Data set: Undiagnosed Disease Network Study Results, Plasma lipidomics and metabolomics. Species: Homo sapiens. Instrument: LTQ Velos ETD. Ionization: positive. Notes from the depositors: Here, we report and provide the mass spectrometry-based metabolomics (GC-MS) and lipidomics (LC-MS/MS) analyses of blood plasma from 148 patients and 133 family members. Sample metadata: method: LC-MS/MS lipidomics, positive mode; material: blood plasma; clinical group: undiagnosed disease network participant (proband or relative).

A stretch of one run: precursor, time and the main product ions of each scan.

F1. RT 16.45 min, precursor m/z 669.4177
Major (> 20 %): 611.3088. Moderate (5–20 %): 519.6706; 544.4901; 545.3914; 585.4277; 651.5159. Minor (≤ 5 %): 195.0155; 265.1546; 319.2388; 349.2039; 386.1665; 390.9384; 513.1655; 543.5048; 551.4680; 569.4150; 575.5919; 587.8630; 613.2759; 615.9160; 652.4573.

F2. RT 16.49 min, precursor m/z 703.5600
Major (> 20 %): 184.0580; 185.0534. Moderate (5–20 %): 186.0571; 684.5918; 685.5632.

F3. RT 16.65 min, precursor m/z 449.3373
Major (> 20 %): 431.3153; 440.3724. Moderate (5–20 %): 221.2609; 347.2322; 367.2439; 371.2787; 389.0532; 391.2797; 413.4591; 420.9283; 432.2292; 433.3015. Minor (≤ 5 %): 141.0512; 142.1041; 164.9723; 204.9142; 207.1044; 213.1870; 271.2050; 291.2733; 295.2124; 311.3853; 337.1035; 351.3470; 355.1048; 359.2754; 362.3214; 373.2858; 384.6798; 386.1559; 387.2791; 389.8601; 402.0510; 403.4149; 404.2664; 438.1200.

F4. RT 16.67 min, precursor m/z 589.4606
Major (> 20 %): 531.2929; 571.4055. Moderate (5–20 %): 319.2725; 417.2144; 457.1686; 459.4142; 465.3065; 501.2038; 528.7413; 529.4274; 543.4307; 553.2943; 570.5988; 572.4388. Minor (≤ 5 %): 249.2183; 253.2780; 337.2137; 347.0131; 366.2675; 377.2216; 403.2211; 407.1185; 425.4623; 426.3326; 443.2971; 448.1571; 453.1431; 485.5160; 502.2590; 503.5248; 513.3776; 527.5288; 547.5659; 554.5630; 556.1491; 581.3553.

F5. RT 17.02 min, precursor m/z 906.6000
Major (> 20 %): 627.5645; 628.5629. Moderate (5–20 %): 341.1120; 352.1855; 355.0821; 429.1441; 430.1744; 646.6860; 674.6805; 785.4292; 881.0458; 888.7543; 889.6968. Minor (≤ 5 %): 244.2437; 267.1262; 287.2864; 325.1252; 339.2763; 342.2979; 501.4277; 584.8472; 603.4752; 619.6210; 622.4341; 624.2740; 629.6447; 645.5602; 652.4058; 764.3591; 788.7850; 801.5915; 844.8745; 846.8032; 848.6097; 874.7123; 894.6087.

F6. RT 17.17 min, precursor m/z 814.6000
Major (> 20 %): 628.5690; 629.5255. Moderate (5–20 %): 627.5657; 756.5189. Minor (≤ 5 %): 755.3909.

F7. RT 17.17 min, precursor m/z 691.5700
Major (> 20 %): 184.0737; 185.0772. Moderate (5–20 %): 186.0779.

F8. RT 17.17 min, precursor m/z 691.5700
Major (> 20 %): 184.0339; 185.0301. Moderate (5–20 %): 186.0217; 673.5930. Minor (≤ 5 %): 593.6199; 672.4905.

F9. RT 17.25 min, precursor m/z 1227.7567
Major (> 20 %): 720.5195; 901.6003; 902.5337; 943.5041; 1100.8951; 1167.9673. Moderate (5–20 %): 529.4296; 574.2068; 603.6948; 668.5392; 695.9810; 711.6061; 712.6312; 713.5067; 756.5689; 792.5962; 830.0275; 921.6040; 922.5466; 923.4479; 985.5839; 1006.5740; 1065.6272; 1091.7223; 1149.8943; 1168.8507; 1209.3151. Minor (≤ 5 %): 287.2876; 513.0117; 520.4274; 753.6981; 838.5015; 862.6575; 1028.8518; 1181.1135.

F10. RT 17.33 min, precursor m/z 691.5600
Major (> 20 %): 184.0735; 185.0771. Moderate (5–20 %): 186.0779. Minor (≤ 5 %): 124.9998; 571.5569; 593.5301.

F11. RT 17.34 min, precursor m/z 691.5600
Major (> 20 %): 183.9985; 184.9787. Moderate (5–20 %): 186.0044; 593.4788; 673.5082. Minor (≤ 5 %): 592.4974; 672.7027.

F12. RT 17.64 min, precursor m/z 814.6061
Major (> 20 %): 629.5463; 673.4883; 756.5035. Minor (≤ 5 %): 502.3276; 627.4988; 628.5150; 674.6586.
